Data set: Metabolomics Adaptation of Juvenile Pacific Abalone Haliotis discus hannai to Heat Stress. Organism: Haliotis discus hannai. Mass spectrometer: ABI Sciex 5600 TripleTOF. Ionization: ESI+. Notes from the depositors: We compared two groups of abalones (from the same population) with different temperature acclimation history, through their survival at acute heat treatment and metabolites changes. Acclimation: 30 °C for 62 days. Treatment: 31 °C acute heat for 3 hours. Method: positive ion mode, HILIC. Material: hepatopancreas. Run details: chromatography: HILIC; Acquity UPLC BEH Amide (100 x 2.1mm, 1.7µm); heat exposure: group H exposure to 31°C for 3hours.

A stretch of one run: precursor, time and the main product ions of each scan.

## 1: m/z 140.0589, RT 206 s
<peaks>
m=78.0364 i=100
m=94.0672 i=57
m=140.0612 i=38
m=79.0389 i=36
m=96.0732 i=31
m=80.0428 i=23
m=95.0676 i=15
m=93.0600 i=9
m=53.0428 i=7
m=98.9777 i=7
m=51.0257 i=5
m=54.9885 i=5
m=65.0398 i=4
m=67.0566 i=4
m=98.0084 i=4
m=81.0517 i=3
m=92.0528 i=3
m=106.0335 i=3
m=108.0354 i=3
m=52.0293 i=2
m=66.0432 i=2
m=68.0603 i=2
m=71.9565 i=2
m=82.0581 i=2
</peaks>

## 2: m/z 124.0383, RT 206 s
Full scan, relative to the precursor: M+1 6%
<peaks>
m=78.0376 i=100
m=80.0528 i=85
m=42.0398 i=32
m=53.0428 i=19
m=106.0320 i=6
m=79.0464 i=4
m=51.0267 i=3
m=52.0233 i=3
</peaks>

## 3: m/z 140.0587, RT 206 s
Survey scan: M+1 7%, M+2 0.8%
<peaks>
m=78.0364 i=100
m=94.0659 i=42
m=140.0596 i=26
m=79.0389 i=25
m=80.0428 i=23
m=96.0745 i=17
m=95.0703 i=11
m=124.0399 i=7
m=93.0600 i=6
m=51.0267 i=5
m=65.0409 i=5
m=53.0418 i=4
m=54.9885 i=3
m=92.0528 i=3
m=42.0361 i=2
m=98.9805 i=2
m=108.0368 i=2
</peaks>

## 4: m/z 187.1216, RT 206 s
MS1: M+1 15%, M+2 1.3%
<peaks>
m=94.0672 i=100
</peaks>

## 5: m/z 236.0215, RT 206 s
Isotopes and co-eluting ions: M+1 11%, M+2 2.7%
<peaks>
m=94.0686 i=100
m=98.9777 i=63
m=138.0561 i=5
m=192.0316 i=3
m=99.0937 i=3
</peaks>

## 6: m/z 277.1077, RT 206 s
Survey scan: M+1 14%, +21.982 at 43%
<peaks>
m=138.0578 i=100
m=94.0672 i=14
m=139.0602 i=10
m=140.0629 i=9
m=78.0376 i=3
</peaks>

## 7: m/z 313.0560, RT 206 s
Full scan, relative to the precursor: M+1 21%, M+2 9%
<peaks>
m=132.0210 i=100
m=176.0073 i=55
m=138.0578 i=21
m=139.0635 i=16
m=140.0629 i=10
m=94.0672 i=9
m=181.0127 i=5
m=158.1315 i=2
m=176.1416 i=2
m=236.1512 i=2
</peaks>

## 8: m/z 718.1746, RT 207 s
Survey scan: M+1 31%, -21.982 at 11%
<peaks>
m=581.1136 i=100
m=94.0672 i=74
m=591.4335 i=48
m=537.1376 i=24
m=275.0998 i=13
m=650.5132 i=13
m=444.0853 i=9
m=138.0627 i=6
m=563.4450 i=6
m=606.4933 i=6
m=184.0751 i=3
m=268.0576 i=3
m=376.0228 i=3
m=512.5815 i=3
m=547.4128 i=3
m=555.1268 i=3
m=581.3101 i=3
m=591.6659 i=3
m=650.3233 i=3
m=171.0997 i=3
m=231.1122 i=3
m=284.1015 i=3
m=299.0276 i=3
m=313.0392 i=3
m=547.7482 i=3
m=580.5920 i=3
m=581.8218 i=3
m=583.0156 i=3
</peaks>

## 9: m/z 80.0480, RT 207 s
<peaks>
m=80.0515 i=100
m=53.0417 i=28
m=51.0266 i=4
m=78.0351 i=4
m=50.0188 i=2
m=54.0112 i=2
m=44.0542 i=1
m=67.9895 i=1
m=76.0211 i=1
</peaks>

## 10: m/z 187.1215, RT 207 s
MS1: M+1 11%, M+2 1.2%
<peaks>
m=94.0672 i=100
</peaks>

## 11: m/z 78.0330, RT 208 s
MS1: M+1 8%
<peaks>
m=51.0257 i=100
m=41.0408 i=97
m=50.0169 i=44
m=43.0581 i=25
m=52.0212 i=14
m=50.8762 i=7
m=42.0134 i=3
m=49.8699 i=3
m=54.0123 i=3
m=75.0161 i=3
m=40.0236 i=3
m=41.3122 i=3
m=41.5863 i=3
m=41.8268 i=3
m=48.0032 i=3
m=51.3534 i=3
m=51.8349 i=3
m=53.0029 i=3
m=65.0035 i=3
</peaks>

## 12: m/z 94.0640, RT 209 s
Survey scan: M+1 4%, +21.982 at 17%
<peaks>
m=79.0439 i=100
m=78.0388 i=69
m=53.0418 i=50
m=80.0503 i=26
m=52.0354 i=23
m=65.0431 i=19
m=67.0577 i=12
m=50.0208 i=10
m=51.0287 i=10
m=41.0426 i=8
m=42.0361 i=6
m=68.0556 i=4
m=92.0582 i=4
</peaks>

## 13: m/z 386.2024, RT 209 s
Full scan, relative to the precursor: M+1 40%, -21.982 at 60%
<peaks>
m=138.0561 i=100
m=127.0978 i=84
m=116.0500 i=73
m=160.0333 i=45
m=85.0794 i=17
m=94.0686 i=11
m=101.0095 i=11
m=102.9651 i=11
m=143.0523 i=11
m=198.1493 i=11
m=106.0349 i=6
m=110.0619 i=6
m=128.0820 i=6
m=192.1367 i=6
m=213.1398 i=6
m=249.1638 i=6
m=266.1009 i=6
m=327.0715 i=6
m=341.2480 i=6
m=59.0628 i=5
m=60.0660 i=5
m=67.0589 i=5
m=68.0568 i=5
m=84.0469 i=5
m=85.9761 i=5
m=93.0613 i=5
m=97.0868 i=5
m=102.0063 i=5
</peaks>

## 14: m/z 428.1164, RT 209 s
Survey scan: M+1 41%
<peaks>
m=160.0369 i=100
m=116.0485 i=63
m=236.0152 i=3
m=94.0672 i=2
</peaks>

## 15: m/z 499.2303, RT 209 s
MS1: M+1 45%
<peaks>
m=362.1842 i=100
m=454.3426 i=43
m=94.0672 i=21
m=116.0470 i=20
m=160.0333 i=17
m=172.1048 i=11
m=138.0578 i=9
m=436.3369 i=9
m=435.3247 i=4
m=453.3427 i=4
m=130.0873 i=2
m=174.9890 i=2
m=185.1023 i=2
m=210.1408 i=2
m=236.0130 i=2
m=272.9596 i=2
m=297.1279 i=2
m=327.2723 i=2
m=336.2177 i=2
m=337.2310 i=2
m=345.1452 i=2
m=361.0325 i=2
m=481.2011 i=2
</peaks>

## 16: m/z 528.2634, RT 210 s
<peaks>
m=391.2122 i=100
m=94.0658 i=34
m=138.0545 i=10
m=373.2022 i=3
m=362.1949 i=3
</peaks>

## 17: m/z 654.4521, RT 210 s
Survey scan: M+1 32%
<peaks>
m=654.4437 i=100
m=258.1788 i=20
m=284.1938 i=6
m=291.0694 i=4
m=397.2698 i=2
m=159.0269 i=1
m=369.2898 i=1
m=371.2583 i=1
m=171.1125 i=1
m=484.3412 i=1
m=652.4320 i=1
m=161.1338 i=1
</peaks>

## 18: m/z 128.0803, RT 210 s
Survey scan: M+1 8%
<peaks>
m=86.0608 i=100
m=41.0417 i=34
m=69.0364 i=26
m=44.0150 i=17
m=43.0314 i=4
m=56.0523 i=4
m=68.0498 i=4
m=83.0642 i=4
m=55.0604 i=3
m=57.0732 i=3
m=66.0374 i=3
m=67.0427 i=3
m=81.0517 i=3
m=82.0631 i=3
m=111.0534 i=3
</peaks>

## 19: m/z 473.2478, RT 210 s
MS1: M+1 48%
<peaks>
m=336.1996 i=100
m=94.0672 i=34
m=453.3487 i=31
m=435.3306 i=16
m=319.1778 i=5
m=130.0905 i=3
m=138.0594 i=3
m=209.1641 i=3
m=120.0825 i=2
m=172.1158 i=2
m=190.0969 i=2
m=198.1493 i=2
m=210.1448 i=2
m=226.1888 i=2
m=231.1720 i=2
m=277.1476 i=2
m=410.2925 i=2
m=417.3247 i=2
m=428.3222 i=2
m=456.3067 i=2
</peaks>

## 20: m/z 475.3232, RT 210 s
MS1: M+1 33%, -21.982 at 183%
<peaks>
m=475.3191 i=100
m=336.1996 i=4
m=338.2047 i=1
m=138.0594 i=1
m=249.1572 i=1
m=319.1703 i=1
m=337.2053 i=1
m=473.3206 i=1
</peaks>

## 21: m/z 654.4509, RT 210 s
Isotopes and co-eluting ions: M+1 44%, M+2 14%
<peaks>
m=258.1810 i=100
m=284.1962 i=58
m=397.2782 i=14
m=453.3307 i=12
m=371.2610 i=7
m=171.1143 i=7
m=161.1285 i=4
m=369.2924 i=4
m=484.3351 i=4
</peaks>

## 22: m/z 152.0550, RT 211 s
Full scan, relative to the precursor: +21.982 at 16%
<peaks>
m=135.0331 i=100
m=110.0383 i=57
m=82.0428 i=6
m=93.0125 i=6
m=107.0386 i=6
m=134.0518 i=6
m=58.0713 i=4
m=80.0264 i=4
m=43.0351 i=2
m=55.0375 i=2
m=59.0768 i=2
m=79.0551 i=2
m=109.0558 i=2
</peaks>

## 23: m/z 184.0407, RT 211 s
<peaks>
m=166.0314 i=100
m=83.0015 i=57
m=184.0408 i=57
m=111.0060 i=32
m=139.0602 i=27
m=101.0124 i=12
m=138.0577 i=7
m=79.0401 i=4
m=94.0699 i=4
m=55.0552 i=3
m=77.0439 i=3
m=78.0351 i=3
m=95.0703 i=3
m=105.0575 i=3
m=110.0354 i=3
m=124.0242 i=3
m=124.9932 i=3
m=135.0347 i=3
m=142.0020 i=3
m=43.0572 i=2
m=67.0611 i=2
m=70.9977 i=2
m=84.0829 i=2
m=97.0093 i=2
m=101.9523 i=2
m=104.0545 i=2
m=111.9838 i=2
m=123.0137 i=2
</peaks>

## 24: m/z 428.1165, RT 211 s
<peaks>
m=160.0386 i=100
m=116.0485 i=72
m=235.0123 i=12
m=152.0591 i=6
m=198.1493 i=5
m=236.0173 i=4
m=94.0672 i=3
m=114.0559 i=3
m=128.0820 i=3
m=138.0577 i=3
m=159.0340 i=3
m=196.1348 i=3
m=291.0670 i=3
m=409.2485 i=3
m=231.1741 i=2
m=265.1526 i=2
m=291.1749 i=2
m=323.1997 i=2
m=368.0458 i=2
m=410.2953 i=2
</peaks>

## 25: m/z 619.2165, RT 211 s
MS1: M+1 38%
<peaks>
m=619.2081 i=100
m=393.3303 i=85
m=531.2263 i=14
m=532.2048 i=14
m=351.0863 i=9
m=472.2236 i=9
m=497.1887 i=9
m=516.2115 i=9
m=559.1135 i=9
m=575.2172 i=9
m=591.2350 i=9
m=138.0495 i=5
m=184.0751 i=5
m=219.0352 i=5
m=291.0718 i=5
m=295.0459 i=5
m=319.2958 i=5
m=427.0783 i=5
m=482.2189 i=5
m=504.1407 i=5
m=515.1999 i=5
m=547.1298 i=5
m=547.2350 i=5
m=560.1939 i=5
m=578.3051 i=5
m=601.1168 i=5
m=601.3304 i=5
m=617.2794 i=5
</peaks>

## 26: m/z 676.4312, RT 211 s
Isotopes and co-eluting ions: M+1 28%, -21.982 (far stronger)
<peaks>
m=676.4285 i=100
m=619.4179 i=20
m=619.1976 i=9
m=408.1406 i=2
m=499.1960 i=2
m=532.1854 i=2
m=539.1748 i=2
m=553.0063 i=2
m=674.3213 i=2
m=290.1758 i=2
m=297.0963 i=2
m=300.0782 i=2
m=313.0291 i=2
m=313.2231 i=2
m=328.0354 i=2
m=330.2049 i=2
m=366.1235 i=2
m=371.1039 i=2
m=495.0102 i=2
m=496.8347 i=2
m=497.1824 i=2
m=504.7436 i=2
m=506.8800 i=2
m=515.2573 i=2
m=516.2562 i=2
m=520.2487 i=2
m=529.2265 i=2
m=542.0338 i=2
</peaks>

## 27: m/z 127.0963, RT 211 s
<peaks>
m=85.0794 i=100
m=68.0556 i=67
m=41.0426 i=41
m=43.0360 i=24
m=110.0752 i=12
m=42.0388 i=6
m=44.0570 i=6
m=56.0555 i=6
m=57.0509 i=6
m=58.0659 i=6
m=59.0531 i=6
m=67.0393 i=6
m=68.9839 i=6
m=52.0232 i=5
m=71.0024 i=5
m=72.0530 i=5
m=73.0657 i=5
m=81.0517 i=5
m=98.0654 i=5
m=107.0822 i=5
</peaks>

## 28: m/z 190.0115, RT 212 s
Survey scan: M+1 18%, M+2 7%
<peaks>
m=46.0680 i=100
m=100.0781 i=63
m=111.0445 i=20
m=128.0708 i=15
m=57.0722 i=9
m=82.0670 i=8
m=110.0619 i=4
m=83.0527 i=3
m=44.0141 i=2
m=126.0765 i=2
m=154.0776 i=2
m=165.0424 i=2
</peaks>

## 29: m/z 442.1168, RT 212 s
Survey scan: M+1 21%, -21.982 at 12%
<peaks>
m=174.0385 i=100
m=159.0287 i=52
m=291.0646 i=35
m=198.1553 i=8
m=228.1565 i=7
m=424.3123 i=5
m=210.1489 i=5
m=238.0835 i=4
m=220.0638 i=4
m=337.2156 i=4
m=114.0904 i=3
m=100.1147 i=2
m=227.1684 i=2
m=297.2611 i=2
</peaks>

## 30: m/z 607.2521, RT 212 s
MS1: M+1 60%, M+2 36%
<peaks>
m=174.0422 i=100
m=159.0305 i=52
m=589.2379 i=37
m=563.2714 i=35
m=291.0742 i=20
m=529.2233 i=15
m=531.2393 i=15
m=534.2200 i=15
m=184.0713 i=10
m=355.2113 i=10
m=487.2465 i=10
m=503.2483 i=10
m=513.2402 i=10
m=533.2169 i=10
m=545.2415 i=10
m=561.2388 i=10
m=185.0507 i=5
m=198.1553 i=5
m=238.0770 i=5
m=297.2466 i=5
m=315.1386 i=5
m=337.2104 i=5
m=352.0956 i=5
m=424.3268 i=5
m=442.2274 i=5
m=444.2332 i=5
m=459.2411 i=5
m=470.2347 i=5
</peaks>
